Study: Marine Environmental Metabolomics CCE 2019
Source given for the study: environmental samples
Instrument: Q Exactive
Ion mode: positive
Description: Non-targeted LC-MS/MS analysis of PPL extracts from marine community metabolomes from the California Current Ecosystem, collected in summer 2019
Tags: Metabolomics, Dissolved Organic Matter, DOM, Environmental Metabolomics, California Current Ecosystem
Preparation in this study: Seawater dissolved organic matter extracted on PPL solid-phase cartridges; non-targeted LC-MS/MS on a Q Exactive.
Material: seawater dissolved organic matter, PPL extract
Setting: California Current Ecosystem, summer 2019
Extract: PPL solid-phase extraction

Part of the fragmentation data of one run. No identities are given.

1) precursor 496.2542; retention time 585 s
strong (>30%): 107.0859 133.1015 135.0807 327.1589 369.1667 387.1785 397.1605 415.1714 429.1820 447.1979

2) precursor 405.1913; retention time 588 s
strong (>30%): 119.0860 157.1014 213.1278 253.1225 267.1385 285.1491 313.1434 373.1608 373.2062 405.1864

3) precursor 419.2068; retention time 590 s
strong (>30%): 95.0860 107.0860 133.1015 225.1278 267.1383 281.1536 299.1649 327.1594 387.1765 419.2053

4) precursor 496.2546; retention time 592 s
strong (>30%): 107.0860 119.0860 133.1014 161.0960 309.1487 369.1660 369.2089 387.1769 429.2370 447.1948

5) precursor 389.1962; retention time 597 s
strong (>30%): 251.1430 255.1382 269.1543 279.1387 283.1699 297.1490 311.1647 329.1755 357.1703 389.1948

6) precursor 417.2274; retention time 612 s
strong (>30%): 107.0860 157.1010 159.1169 187.1119 307.1696 325.1802 357.2075 367.1914 385.2014 417.2335

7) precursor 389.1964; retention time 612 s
strong (>30%): 159.1171 237.1277 255.1381 269.1542 283.1335 297.1487 329.1748 357.1692 357.2073 389.1919

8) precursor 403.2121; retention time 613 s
strong (>30%): 119.0860 251.1441 269.1542 283.1697 293.1549 311.1645 325.1806 343.1910 371.1831 403.2081

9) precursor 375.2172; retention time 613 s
strong (>30%): 115.0394 241.1224 255.1383 269.1542 283.1336 283.1696 315.1964 343.1540 343.1916 375.2225

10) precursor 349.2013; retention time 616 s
strong (>30%): 107.0860 119.0859 133.1015 145.1013 157.1010 211.1483 257.1537 271.1703 289.1811 317.1754

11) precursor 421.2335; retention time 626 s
strong (>30%): 107.0861 421.2368
medium (5-30%): 93.0705 95.0863 105.0704 119.0860 121.1017 133.1016 146.9822 321.1458

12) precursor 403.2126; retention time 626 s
strong (>30%): 95.0861 105.0703 119.0861 121.1014 133.1013 284.2669 297.1492 311.1644 371.1811 371.2261

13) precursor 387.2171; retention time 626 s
strong (>30%): 81.0706 95.0860 107.0861 119.0861 133.1014 171.1167 295.1702 327.1964 355.1909 387.2153

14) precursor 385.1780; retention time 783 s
strong (>30%): 90.9773 268.2638 385.1785
weak (<5%): 95.0865 104.1443 105.0704 124.0864 236.9077 268.2921 314.2770

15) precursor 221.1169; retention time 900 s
strong (>30%): 161.0961 165.0556 175.1119 179.1070 221.1144
medium (5-30%): 105.0703 119.0860 133.1016 147.1169 203.1072
